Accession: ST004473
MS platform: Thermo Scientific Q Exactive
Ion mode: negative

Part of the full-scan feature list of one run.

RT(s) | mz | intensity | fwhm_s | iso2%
417 | 496.994 | 3.1e5 | 53 | -
417 | 697.331 | 2.5e5 | 53 | -
417 | 642.330 | 2.3e5 | 20 | -
417 | 459.994 | 2.0e5 | 16 | -
417 | 496.328 | 2.0e5 | 29 | -
417 | 730.003 | 1.9e5 | 18 | 100
417 | 785.669 | 1.8e5 | 24 | -
417 | 872.676 | 1.7e5 | 17 | -
417 | 764.673 | 1.5e5 | 17 | -
417 | 729.337 | 1.5e5 | 13 | -
417 | 429.651 | 1.4e5 | 23 | -
417 | 802.006 | 1.4e5 | 27 | -
417 | 872.010 | 1.3e5 | 17 | -
417 | 606.994 | 1.2e5 | 17 | -
417 | 836.509 | 1.2e5 | 17 | -
417 | 585.997 | 1.2e5 | 16 | -
417 | 639.667 | 1.1e5 | 33 | -
417 | 917.511 | 1.1e5 | 21 | -
417 | 140.923 | 1.1e5 | 17 | -
417 | 519.321 | 1.0e5 | 16 | -
417 | 696.332 | 1.0e5 | 30 | -
417 | 70.927 | 1.0e5 | 17 | -
417 | 142.919 | 1.0e5 | 17 | -
417 | 786.002 | 1.0e5 | 66 | -
417 | 781.675 | 1.0e5 | 24 | -
417 | 819.006 | 9.9e4 | 21 | -
417 | 566.999 | 8.8e4 | 60 | -
417 | 928.340 | 8.6e4 | 65 | -
417 | 978.682 | 8.4e4 | 67 | -
417 | 593.501 | 8.1e4 | 13 | -
417 | 838.340 | 7.8e4 | 17 | -
417 | 193.893 | 6.2e4 | 104 | -
417 | 890.009 | 5.9e4 | 20 | -
417 | 943.513 | 5.7e4 | 17 | -
417 | 552.326 | 5.1e4 | 14 | -
418 | 427.654 | 4.1e5 | 23 | -
418 | 840.003 | 3.8e5 | 63 | -
418 | 385.482 | 3.6e5 | 17 | -
418 | 623.997 | 3.5e5 | 18 | -
418 | 445.322 | 3.5e5 | 33 | -
